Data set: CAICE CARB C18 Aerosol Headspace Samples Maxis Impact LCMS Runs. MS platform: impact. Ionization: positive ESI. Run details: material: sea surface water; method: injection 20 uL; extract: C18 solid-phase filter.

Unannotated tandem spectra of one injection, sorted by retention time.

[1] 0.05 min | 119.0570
{"msms": [[119.0594, 100], [92.0494, 13], [93.0450, 11], [110.0061, 8]]}

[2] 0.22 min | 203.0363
{"msms": [[101.0070, 100], [143.0179, 37], [102.0068, 36], [161.0300, 35], [119.0182, 33], [142.0329, 29], [124.0219, 24], [144.0214, 22], [163.0204, 22], [121.0161, 20], [137.0266, 18], [160.0503, 18], [126.0234, 17], [102.0360, 13], [103.0051, 12], [125.0247, 12], [120.0184, 11], [138.0289, 11], [177.9833, 11], [123.0419, 10], [179.0416, 10], [84.9939, 10]]}

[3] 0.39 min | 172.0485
{"msms": [[152.1206, 100], [114.0961, 83], [117.0592, 80], [131.9276, 80], [154.0546, 70], [119.0557, 61], [93.0124, 59], [95.0178, 59], [128.0237, 56]]}

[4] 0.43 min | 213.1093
{"msms": [[196.0883, 100], [169.0769, 40], [197.0922, 19], [132.0678, 16], [170.0752, 12], [211.0993, 11], [199.0979, 10], [145.0758, 9], [198.0946, 6], [179.0612, 6], [186.1020, 6], [168.0701, 6], [171.0790, 6], [184.0882, 5], [181.0656, 5], [156.0685, 5], [159.0921, 5], [131.0598, 5], [180.0663, 5], [195.0803, 5], [143.0581, 4], [119.0596, 4]]}

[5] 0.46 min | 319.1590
{"msms": [[211.0976, 100], [212.1042, 100], [302.1415, 59], [275.1280, 53], [226.1159, 46], [285.1143, 41], [317.1521, 32], [196.0877, 29], [303.1510, 26], [195.0868, 23], [227.1120, 20], [300.1307, 19], [213.1100, 17], [182.0715, 16], [286.1240, 14], [200.0930, 13], [209.0807, 13], [228.1253, 12], [306.7177, 12], [299.1176, 11], [210.0978, 11], [234.0988, 11]]}

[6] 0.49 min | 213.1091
{"msms": [[196.0886, 100], [197.0887, 29], [169.0771, 28], [184.0895, 24], [156.0609, 20], [211.0965, 17], [170.0815, 16], [179.0609, 15], [132.0646, 13], [142.0722, 12], [180.0677, 12], [168.9744, 11], [195.0867, 10], [159.1136, 10], [140.0434, 10], [93.9529, 10], [144.0710, 9], [198.1152, 9], [119.0679, 9], [145.0721, 9], [199.0975, 9], [130.9407, 8]]}

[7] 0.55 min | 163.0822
{"msms": [[145.0753, 100], [132.0685, 67], [131.0609, 26], [133.0699, 12], [146.0776, 11], [119.0624, 5], [54.9075, 4], [118.9517, 3], [113.8393, 3], [122.8811, 3], [129.0451, 3], [93.0490, 3], [120.0604, 3], [107.0603, 3], [121.9943, 2], [126.0670, 2], [70.0509, 2], [92.0480, 2]]}

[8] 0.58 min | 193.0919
{"msms": [[175.0866, 100], [147.0551, 44], [176.0899, 37], [148.0640, 27], [134.0452, 13], [86.1013, 11], [120.0496, 10], [146.0804, 10], [147.0911, 9], [119.0624, 8], [149.0606, 8], [169.0751, 8], [160.0706, 8], [136.0735, 7], [131.0606, 7], [133.0310, 7], [108.0419, 7], [162.0795, 7], [174.0774, 7], [109.9228, 7], [116.0309, 7], [151.9344, 7]]}

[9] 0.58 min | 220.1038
{"msms": [[147.0795, 100], [160.0867, 98], [146.0731, 41], [148.0836, 35], [202.1015, 19], [161.0906, 15], [159.0779, 12], [175.1109, 9], [145.9115, 8], [174.0980, 8], [203.1001, 8], [120.0930, 8], [132.0831, 7], [144.0629, 7], [123.0796, 7], [131.0553, 7], [133.0720, 7], [49.0677, 6], [58.9998, 6], [148.0589, 6], [101.0062, 6], [204.0904, 5]]}

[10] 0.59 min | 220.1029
{"msms": [[160.0871, 100], [147.0793, 83], [146.0716, 53], [202.0975, 31], [174.1022, 27], [148.0865, 14], [161.0895, 11], [133.0733, 9], [108.0832, 7], [158.0716, 7], [112.1145, 7], [113.8477, 7], [53.9376, 6], [144.0438, 6], [146.8160, 6], [127.9135, 6], [218.1011, 6], [97.0641, 6], [65.0436, 6], [111.9440, 6], [64.0275, 5], [107.0561, 5]]}

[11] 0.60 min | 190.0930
{"msms": [[131.0594, 100], [145.0757, 71], [173.0708, 53], [132.0661, 31], [188.1517, 25], [146.0771, 22], [104.0477, 17], [133.0757, 16], [107.0685, 14], [147.0556, 12], [160.0580, 12], [134.0659, 11], [135.0524, 11], [108.0443, 11], [118.8584, 11], [157.0905, 11], [172.0891, 11], [114.9412, 10], [131.0953, 10], [117.0915, 10], [174.0746, 9], [175.0869, 9]]}

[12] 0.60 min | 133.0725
{"msms": [[133.0764, 100], [92.0464, 15], [118.0505, 7], [131.0626, 4], [49.0384, 2], [104.8658, 2], [50.0561, 1], [93.0487, 1], [100.9562, 1], [75.9041, 1]]}

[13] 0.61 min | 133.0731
{"msms": [[133.0766, 100], [92.0481, 21], [118.0515, 5], [131.0611, 3], [93.0513, 1], [119.0558, 1], [116.0509, 1], [91.0406, 1], [106.0611, 1]]}

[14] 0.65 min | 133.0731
{"msms": [[133.0762, 100], [92.0481, 20], [118.0527, 5], [93.0534, 3], [106.0618, 2], [91.0437, 2], [116.0481, 1], [45.0679, 1], [126.1117, 1], [128.8690, 1], [121.9548, 1], [113.8627, 1]]}

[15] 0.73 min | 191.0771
{"msms": [[131.0602, 100], [173.0717, 52], [145.0763, 36], [161.1055, 19], [146.0818, 16], [132.0637, 11], [133.0654, 9], [191.0795, 9], [104.0500, 9], [119.0592, 8], [119.0775, 6], [189.1158, 6], [173.0991, 6], [120.0604, 6], [162.1156, 6], [105.0777, 5], [135.0571, 5], [160.0650, 5], [130.9679, 5], [155.0535, 5], [92.0465, 5], [174.0689, 5]]}

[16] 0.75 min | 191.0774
{"msms": [[131.0607, 100], [173.0720, 72], [145.0763, 57], [132.0645, 27], [104.0489, 8], [146.0782, 8], [174.0746, 6], [119.0586, 5], [173.1045, 4], [189.1042, 4], [160.1033, 4], [93.0490, 4], [173.0001, 4], [164.8508, 4], [145.0408, 3], [171.1006, 3], [130.8519, 3], [49.0649, 3], [118.0664, 3], [131.0066, 3], [169.0854, 3], [189.1391, 3]]}

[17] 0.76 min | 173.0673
{"msms": [[159.0906, 100], [131.0620, 32], [132.0695, 21], [157.0735, 13], [118.0483, 9], [128.0463, 8], [131.9278, 8], [158.0342, 8], [117.0658, 7], [89.9955, 7], [142.0579, 7], [94.9965, 7], [143.0598, 7], [108.9824, 6], [146.0773, 6], [158.0867, 6], [119.0583, 6], [134.0191, 5], [145.0775, 5]]}

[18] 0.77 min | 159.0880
{"msms": [[131.0616, 100], [118.0515, 29], [132.0685, 19], [104.0447, 16], [132.0841, 12], [67.0412, 10], [92.0462, 10], [133.0677, 10], [143.0571, 10], [87.0265, 9], [120.0735, 9], [145.0780, 9], [117.0593, 8], [119.0605, 8], [89.0998, 8], [98.9700, 8], [147.8371, 7], [157.0791, 7], [47.9953, 4]]}

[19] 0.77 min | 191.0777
{"msms": [[173.1068, 100], [131.0602, 76], [145.0758, 54], [173.0714, 37], [146.0828, 31], [174.1100, 28], [132.0673, 21], [133.0768, 18], [157.0779, 14], [158.0819, 9], [191.0776, 8], [106.0598, 7], [128.0478, 7], [159.0903, 7], [104.0469, 6], [174.0752, 6], [65.8933, 5], [145.0385, 5], [171.0876, 5], [104.0731, 5], [144.0176, 5], [90.0710, 4]]}

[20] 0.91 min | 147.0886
{"msms": [[132.0684, 100], [131.0606, 55], [147.0925, 45], [119.0595, 12], [133.0705, 10], [104.0478, 3], [92.0484, 1], [134.0496, 1]]}

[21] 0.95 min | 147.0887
{"msms": [[132.0683, 100], [147.0912, 52], [131.0602, 44], [119.0604, 13], [133.0728, 8], [104.0462, 7], [105.0571, 3], [92.0480, 3], [120.0614, 2], [54.0165, 2], [126.1049, 2], [100.9922, 2], [58.8899, 2], [69.9543, 2], [88.8615, 2], [133.9338, 1], [93.0566, 1], [97.0976, 1], [96.9016, 1]]}

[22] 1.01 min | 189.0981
{"msms": [[131.0593, 100], [132.0679, 37], [145.0736, 36], [119.0609, 30], [133.0636, 19], [147.0909, 17], [146.0797, 11], [75.9474, 10], [61.0241, 10], [156.0711, 8], [173.0696, 8], [104.0629, 7], [118.0491, 7], [171.0912, 7], [169.0683, 6], [136.0874, 6], [157.0856, 6], [104.0447, 6], [131.0908, 6], [103.9331, 6], [172.0904, 6], [174.0761, 6]]}

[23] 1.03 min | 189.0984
{"msms": [[131.0605, 100], [132.0680, 68], [145.0760, 35], [119.0607, 31], [146.0824, 14], [133.0722, 10], [173.1081, 10], [104.0477, 10], [171.0935, 8], [156.0688, 4], [92.0541, 4], [118.9885, 3], [154.1410, 3], [69.9643, 3], [77.0991, 3], [145.9499, 3], [77.9378, 3], [159.0965, 3], [54.9399, 3], [112.9646, 3], [127.1343, 3], [174.0787, 3]]}

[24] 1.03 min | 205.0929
{"msms": [[159.0923, 100], [187.0871, 46], [132.0686, 35], [131.0578, 20], [160.0959, 17], [118.0653, 12], [119.0579, 11], [147.0595, 11], [189.0956, 9], [133.1250, 7], [107.1219, 6], [145.0737, 6], [115.0530, 6], [133.0692, 6], [146.0553, 6], [142.0673, 5], [143.0738, 5], [174.1076, 5], [158.0891, 5], [146.0940, 5], [144.0462, 5], [161.0996, 5]]}

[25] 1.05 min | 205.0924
{"msms": [[159.0913, 100], [187.0884, 57], [132.0676, 32], [160.0961, 23], [131.0612, 20], [145.0748, 13], [188.0891, 8], [143.0746, 8], [133.0732, 8], [118.0671, 7], [119.0605, 6], [157.0752, 6], [144.0828, 5], [146.0564, 5], [134.0787, 4], [173.1040, 4], [118.0547, 4], [107.0651, 3], [82.9203, 3], [156.0876, 3], [105.1143, 3], [156.9958, 3]]}

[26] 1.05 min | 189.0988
{"msms": [[131.0597, 100], [132.0682, 81], [189.1022, 79], [145.0764, 42], [119.0588, 35], [146.0821, 24], [156.0677, 22], [133.0756, 15], [173.1104, 14], [158.0855, 13], [171.0937, 10], [115.9966, 10], [101.0781, 9], [55.0210, 9], [159.0932, 8], [98.9719, 7], [118.0647, 7], [160.1082, 7], [129.0699, 7], [147.0835, 7], [56.9675, 7], [84.1034, 7]]}

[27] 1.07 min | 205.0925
{"msms": [[159.0923, 100], [187.0875, 43], [131.0604, 22], [132.0688, 21], [160.0967, 12], [145.0776, 11], [133.0714, 10], [118.0575, 8], [119.0665, 5], [141.0734, 5], [158.0790, 5], [185.0426, 5], [91.0531, 5], [160.1232, 5], [143.0771, 5], [158.8500, 5], [146.0507, 4], [147.0473, 4], [116.0544, 4], [165.0626, 4], [170.0615, 4], [117.0592, 4]]}

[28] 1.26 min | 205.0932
{"msms": [[159.0929, 100], [131.0607, 27], [160.0967, 24], [119.0577, 10], [92.0522, 9], [145.0810, 9], [177.1006, 9], [157.9242, 8], [205.0964, 8], [132.0672, 8], [158.0866, 8], [133.0631, 8], [144.0605, 8], [146.0845, 5], [148.9902, 5], [163.0938, 4]]}

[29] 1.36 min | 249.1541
{"msms": [[159.0933, 100], [177.1040, 85], [185.1065, 21], [178.1044, 12], [160.0926, 10], [187.1178, 10], [159.1234, 9], [131.0589, 9], [132.9598, 9], [157.9991, 8], [145.0719, 8], [169.0724, 8], [178.1479, 8], [133.0745, 8], [157.0731, 8], [119.0601, 7], [158.0866, 7], [202.0415, 7], [213.1038, 7], [214.1195, 7], [69.1020, 7], [69.0904, 6]]}

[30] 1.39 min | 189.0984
{"msms": [[159.0919, 100], [131.0605, 26], [160.0931, 13], [189.1016, 6], [158.0848, 3], [132.0674, 3], [104.0495, 3], [157.0815, 3], [119.0592, 2], [119.0860, 2], [140.0196, 2], [143.0638, 2], [92.0488, 2], [149.0338, 2], [145.0820, 2], [133.0778, 2], [118.0532, 2], [64.0657, 1], [112.9878, 1], [51.9150, 1], [144.0701, 1], [84.9664, 1]]}

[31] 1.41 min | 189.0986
{"msms": [[159.0915, 100], [131.0583, 22], [189.1019, 13], [119.0612, 12], [160.0944, 10], [160.1258, 5], [132.0637, 5], [118.0467, 4], [158.0866, 3], [104.0471, 3], [92.0521, 3], [161.1004, 3], [72.9872, 2], [144.8731, 2], [120.0632, 2], [51.9608, 2], [118.0635, 2], [156.0727, 2], [158.9829, 2], [157.0730, 2], [158.9052, 2]]}

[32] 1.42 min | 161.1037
{"msms": [[145.0758, 100], [146.0837, 52], [119.0604, 14], [159.0945, 8], [147.0831, 5], [78.0519, 5], [80.0428, 4], [133.0424, 4], [144.9856, 4], [119.0231, 3], [145.0383, 3], [93.0393, 3], [73.0466, 3], [116.0458, 3], [80.8955, 3], [118.0470, 2], [122.9890, 2], [132.0693, 2], [148.1030, 2]]}

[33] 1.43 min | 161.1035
{"msms": [[145.0754, 100], [161.1075, 46], [146.0822, 35], [119.0588, 18], [118.0527, 7], [120.0640, 5], [147.0806, 4], [159.0909, 4], [71.9663, 3], [92.0444, 3], [128.0486, 3], [147.0517, 3], [76.0237, 3], [60.9294, 2], [64.9218, 2], [143.0884, 2], [118.1332, 2], [144.8685, 2], [144.9666, 2], [147.1850, 2]]}

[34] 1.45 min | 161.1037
{"msms": [[145.0756, 100], [146.0833, 49], [161.1069, 34], [119.0608, 13], [118.0546, 5], [147.0910, 5], [120.0734, 5], [131.0684, 4], [144.0844, 4], [128.8915, 4], [141.0877, 4], [132.0671, 3], [92.0484, 3], [149.0873, 3], [140.0315, 3], [144.8110, 3], [144.8349, 3], [145.9259, 3], [49.0175, 3], [133.0815, 3], [85.0032, 3], [124.1120, 3]]}

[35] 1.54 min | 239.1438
{"msms": [[131.0610, 100], [132.0656, 21], [104.0497, 19], [237.1330, 12], [224.0678, 10], [158.0091, 10], [158.9981, 9], [193.0756, 9], [71.0967, 9], [98.9759, 9], [186.1019, 7]]}

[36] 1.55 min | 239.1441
{"msms": [[131.0599, 100], [159.0042, 15], [193.0719, 15], [104.0488, 14], [132.0534, 13], [168.0733, 13], [195.0625, 13], [221.1218, 12], [98.9720, 11], [143.1098, 9], [96.9584, 8], [132.9603, 7], [239.1430, 7], [133.1044, 7], [131.9163, 6], [165.2162, 6], [203.0831, 5]]}

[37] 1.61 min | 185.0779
{"msms": [[131.0606, 100], [158.0724, 45], [159.0722, 23], [143.0680, 17], [132.0640, 14], [104.0508, 12], [138.8434, 12], [144.0773, 10], [123.0752, 10], [144.0558, 10], [133.0517, 9], [168.0785, 8], [119.0558, 8], [168.0525, 8], [131.8753, 7], [94.0357, 7], [145.0121, 6], [152.1306, 5]]}

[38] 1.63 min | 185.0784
{"msms": [[131.0613, 100], [158.0718, 59], [105.0716, 18], [167.7898, 17], [94.9694, 16], [159.0741, 16], [163.0176, 16], [106.9924, 15], [160.1033, 15], [102.0361, 14], [157.0607, 14], [92.0541, 13], [168.0527, 13], [104.0561, 13], [151.9344, 13], [132.0611, 12], [143.0622, 11], [144.0534, 11], [122.0053, 11], [93.0566, 10], [165.8122, 9], [132.9232, 7]]}

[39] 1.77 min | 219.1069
{"msms": [[173.1065, 100], [132.0680, 50], [201.1024, 46], [159.0916, 33], [131.0587, 29], [133.0681, 26], [219.1073, 26], [145.0765, 18], [217.1320, 13], [174.1099, 13], [135.0524, 11], [98.9720, 10], [165.9480, 10], [74.0564, 10], [203.1511, 10], [104.0447, 10], [183.0969, 9], [158.0846, 8], [177.1064, 8], [116.9818, 8], [150.9677, 8], [145.0384, 8]]}

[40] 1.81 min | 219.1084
{"msms": [[173.1082, 100], [201.1039, 62], [132.0683, 44], [131.0604, 26], [145.0754, 18], [174.1115, 12], [158.0836, 9], [202.1068, 8], [159.0926, 7], [133.0728, 6], [119.0581, 5], [135.0559, 4], [172.0962, 4], [157.0730, 4], [189.1070, 3], [146.0803, 3], [104.0468, 2], [183.0942, 2], [98.9733, 2], [156.0703, 2], [175.1152, 2], [151.0337, 2]]}

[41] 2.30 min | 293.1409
{"msms": [[173.1085, 100], [201.1009, 63], [174.1106, 20], [132.0655, 20], [202.1061, 17], [159.0893, 13], [131.0586, 11], [265.1309, 9], [275.1451, 9], [132.9622, 9], [148.9125, 9], [263.1272, 8], [150.9701, 8], [157.0756, 8], [158.0866, 7], [274.1462, 7], [119.0557, 7], [132.1014, 7], [174.1364, 7], [93.0700, 6], [161.0886, 6], [188.1148, 6]]}

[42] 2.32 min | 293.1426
{"msms": [[173.1090, 100], [201.1025, 82], [219.1133, 19], [202.1038, 16], [131.0589, 14], [174.1133, 14], [161.0659, 11], [132.0722, 8], [156.9461, 8], [118.0684, 8], [79.9913, 8], [137.0612, 7], [162.0719, 7], [260.0942, 7], [146.0773, 7], [194.1381, 7], [263.1310, 7], [133.0654, 7], [119.0948, 7], [145.0730, 7], [147.0861, 7], [171.1393, 6]]}

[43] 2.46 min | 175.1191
{"msms": [[145.0768, 100], [146.0835, 48], [147.0871, 7], [119.0604, 7], [159.0924, 2], [132.0660, 2], [131.0593, 2], [81.9418, 2], [138.1530, 2], [85.0692, 2], [52.9244, 1], [86.8763, 1], [154.9322, 1], [48.9925, 1], [118.0597, 1], [133.0334, 1], [137.1777, 1], [93.0317, 1], [148.0860, 1], [52.0025, 1], [63.0005, 1], [114.0918, 1]]}

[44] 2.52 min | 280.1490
{"msms": [[236.1071, 100], [251.1296, 74], [263.1288, 23], [235.1035, 20], [221.0876, 18], [234.1012, 14], [249.1029, 12], [234.1355, 10], [173.1042, 10], [196.0798, 10], [262.1219, 9], [263.1693, 9], [208.0957, 9], [145.0704, 9], [146.0802, 9], [220.0822, 9], [96.0812, 8], [98.9755, 8], [247.0971, 8], [231.0784, 8], [185.1051, 8], [252.1373, 8]]}

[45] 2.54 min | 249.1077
{"msms": [[213.1407, 100], [132.0680, 84], [234.0901, 69], [118.0684, 68], [204.0535, 67], [119.0667, 63], [158.0967, 58], [173.0649, 56], [229.0966, 56], [133.0677, 52], [169.9761, 48], [131.0544, 47], [207.0156, 47], [106.1199, 46], [189.0738, 45], [169.0777, 44], [223.0986, 44], [233.0596, 42], [154.0657, 41], [163.1091, 40], [207.0785, 38], [115.0520, 36]]}

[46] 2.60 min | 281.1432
{"msms": [[131.0601, 100], [251.1295, 37], [266.1137, 22], [236.1053, 21], [264.1283, 16], [145.0761, 14], [234.1079, 13], [132.0653, 13], [223.1018, 12], [135.0540, 11], [281.1472, 11], [237.1051, 9], [265.1447, 9], [121.0780, 8], [219.2276, 8], [221.0939, 8], [253.1395, 8], [176.0905, 7], [252.1389, 7], [238.1079, 7], [54.9591, 7], [133.0861, 7]]}

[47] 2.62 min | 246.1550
{"msms": [[229.1345, 100], [201.1403, 62], [132.0687, 42], [131.0589, 21], [145.0766, 15], [230.1337, 14], [133.0724, 8], [202.1434, 6], [173.1033, 6], [146.0833, 6], [187.1174, 5], [171.0965, 5], [187.1282, 4], [203.1456, 4], [159.0958, 3], [228.1538, 3], [119.0615, 3], [159.0585, 3], [199.1263, 3], [231.1444, 2], [134.0822, 2], [132.1031, 2]]}

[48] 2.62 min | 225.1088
{"msms": [[208.0884, 100], [181.0784, 64], [209.0967, 35], [196.0869, 21], [184.0874, 18], [207.0825, 17], [119.0602, 14], [133.0663, 12], [209.1213, 11], [210.1047, 11], [105.0880, 11], [107.0609, 10], [182.0802, 9], [145.0778, 9], [197.0897, 9], [103.9494, 8], [106.0462, 8], [180.9179, 8], [167.0283, 7], [168.0708, 7], [154.0523, 7], [107.0130, 6]]}

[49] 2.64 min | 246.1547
{"msms": [[229.1337, 100], [201.1398, 84], [132.0681, 76], [145.0754, 35], [131.0583, 22], [230.1371, 19], [202.1422, 17], [146.0838, 14], [171.0944, 12], [228.1488, 10], [201.1034, 9], [133.0743, 9], [231.1420, 8], [187.1232, 7], [158.0809, 6], [147.0813, 5], [104.0488, 5], [131.9850, 5], [156.0700, 5], [97.0619, 5], [164.8560, 5], [99.0730, 5]]}

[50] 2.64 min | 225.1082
{"msms": [[208.0887, 100], [181.0765, 44], [209.0947, 28], [107.0617, 26], [182.0847, 25], [196.0846, 22], [119.0572, 19], [157.0742, 16], [207.0771, 15], [198.1023, 14], [168.0766, 14], [183.0862, 14], [218.0074, 14], [205.0889, 13], [153.1724, 13], [192.0658, 13], [154.0647, 13], [208.1258, 12], [197.0947, 12], [133.0561, 11], [206.0611, 11], [105.0411, 11]]}

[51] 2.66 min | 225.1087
{"msms": [[208.0875, 100], [181.0737, 54], [196.0856, 42], [209.0977, 39], [119.0624, 37], [154.0638, 26], [132.0666, 21], [198.0984, 17], [107.0624, 16], [197.0641, 16], [90.0372, 15], [90.0825, 14], [179.0598, 14], [210.1289, 14], [143.0611, 14], [171.0956, 14], [101.0064, 13], [163.0153, 13], [152.0547, 13], [182.0863, 13], [195.0844, 13], [221.0806, 13]]}

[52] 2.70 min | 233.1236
{"msms": [[215.1196, 100], [187.1237, 89], [132.0683, 74], [145.0751, 23], [131.0598, 19], [133.0709, 12], [173.1066, 11], [159.0936, 11], [188.1301, 9], [172.0980, 7], [158.0896, 6], [216.1229, 5], [175.1188, 4], [187.0879, 3], [146.0813, 3], [174.1141, 3], [167.8517, 3], [119.0577, 3], [173.0670, 3], [171.0952, 3], [113.8988, 2], [147.0861, 2]]}

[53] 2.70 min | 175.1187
{"msms": [[132.0674, 100], [131.0588, 20], [133.0725, 19], [145.0775, 8], [119.0602, 6], [134.0813, 5], [158.0873, 4], [173.0780, 4], [143.0599, 4], [104.0447, 4], [121.0962, 4], [73.9196, 3], [81.0442, 3], [157.0732, 3], [98.9760, 3], [80.0038, 3], [95.9740, 3], [136.1107, 3], [69.0079, 3], [92.0484, 3], [146.0894, 3], [123.8508, 3]]}

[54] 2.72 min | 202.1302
{"msms": [[147.0793, 100], [146.0718, 55], [160.0871, 35], [148.0826, 11], [159.0776, 6], [185.1067, 6], [186.1056, 6], [161.0923, 5], [187.1101, 5], [173.0943, 5], [134.0709, 4], [172.0877, 3], [133.0643, 2], [107.0587, 2], [119.0596, 2], [157.0732, 2], [174.1012, 2], [158.0856, 2], [183.0917, 1], [131.0615, 1]]}

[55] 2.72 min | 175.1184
{"msms": [[132.0674, 100], [175.1218, 67], [131.0602, 50], [133.0747, 24], [145.0778, 18], [142.0768, 12], [157.0991, 12], [92.0475, 12], [129.0688, 10], [158.1117, 9], [159.1009, 9], [98.9735, 8], [51.0275, 8], [146.0839, 8], [141.0737, 8], [129.0463, 8], [45.0546, 8], [66.9924, 8], [88.9140, 7], [147.0813, 7], [173.1096, 7], [156.1996, 7]]}

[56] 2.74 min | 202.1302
{"msms": [[147.0793, 100], [146.0721, 55], [160.0873, 33], [148.0822, 7], [161.0939, 6], [159.0787, 5], [185.1079, 5], [172.0866, 4], [173.0943, 4], [186.1041, 4], [119.0610, 4], [187.1094, 4], [133.0629, 3], [134.0698, 3], [158.0839, 2], [174.1017, 2], [105.0434, 1], [107.0594, 1], [157.0755, 1], [143.0592, 1], [120.0677, 1], [106.0527, 1]]}

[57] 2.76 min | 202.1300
{"msms": [[147.0791, 100], [146.0717, 63], [160.0874, 31], [173.0964, 9], [161.0930, 7], [148.0815, 6], [187.1107, 5], [174.1016, 4], [159.0773, 4], [185.1081, 4], [172.0887, 4], [133.0660, 3], [158.0776, 3], [186.1058, 2], [131.0603, 2], [120.0647, 2], [119.0586, 2], [106.0503, 2], [134.0717, 2], [184.0946, 2], [143.0636, 2], [157.0777, 2]]}

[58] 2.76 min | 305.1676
{"msms": [[235.0986, 100], [215.1222, 94], [132.0696, 62], [187.1232, 62], [289.1486, 54], [236.1062, 40], [287.1036, 32], [229.1345, 31], [145.0733, 30], [277.1553, 28], [264.1088, 26], [211.1262, 25], [162.1378, 25], [171.0892, 25], [117.0636, 24], [133.0700, 23], [173.1096, 23], [131.0567, 23], [216.1241, 21], [289.1156, 21], [147.0885, 21], [285.1565, 21]]}

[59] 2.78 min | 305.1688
{"msms": [[289.1457, 100], [235.0987, 47], [290.1474, 38], [173.1100, 33], [171.0919, 25], [215.1183, 24], [132.0708, 23], [187.1179, 22], [237.1148, 22], [274.1137, 21], [131.0613, 20], [236.1115, 19], [232.0923, 17], [248.1020, 17], [160.0858, 17], [189.1064, 17], [251.1293, 15], [198.1151, 15], [249.0285, 15], [133.0729, 14], [147.1079, 14], [221.0993, 14]]}

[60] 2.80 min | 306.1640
{"msms": [[289.1459, 100], [236.1107, 31], [263.1310, 28], [173.1052, 26], [261.1134, 25], [211.0986, 25], [145.0744, 21], [235.0999, 20], [290.1522, 19], [132.0679, 16], [248.1065, 13], [274.1211, 13], [210.1039, 10], [247.1013, 10], [146.0839, 9], [131.0619, 8], [229.1360, 8], [211.1322, 8], [221.0832, 8], [251.1319, 7], [213.1054, 7], [247.1236, 7]]}

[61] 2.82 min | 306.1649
{"msms": [[289.1455, 100], [211.0976, 28], [290.1479, 26], [263.1313, 25], [251.1296, 19], [248.1065, 17], [235.1006, 15], [132.0666, 15], [249.1093, 14], [173.1110, 12], [229.1361, 12], [201.1389, 10], [261.1185, 10], [236.1048, 9], [274.1175, 9], [291.1410, 7], [221.0878, 7], [145.0759, 7], [187.1207, 6], [250.1103, 6], [288.1375, 5], [222.1018, 5]]}

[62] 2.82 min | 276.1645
{"msms": [[159.0548, 100], [145.0754, 83], [241.1361, 41], [132.0676, 36], [159.0914, 28], [133.0723, 20], [258.1641, 17], [146.0811, 15], [259.1451, 15], [213.1429, 12], [184.1045, 11], [60.9217, 9], [139.1036, 9], [131.0609, 8], [173.0753, 8], [49.0287, 8], [148.0583, 8], [158.0926, 7], [173.9713, 7], [242.1425, 7], [245.1120, 7], [158.0730, 7]]}

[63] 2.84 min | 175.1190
{"msms": [[132.0687, 100], [131.0598, 27], [145.0767, 11], [133.0694, 8], [146.0833, 6], [119.0601, 5], [104.0509, 5], [134.0689, 1], [98.9899, 1], [102.8756, 1], [93.9818, 1], [147.0910, 1], [81.0979, 1], [126.0022, 1], [68.0661, 1], [90.0315, 1], [102.9362, 1], [131.0067, 1], [48.9967, 1]]}
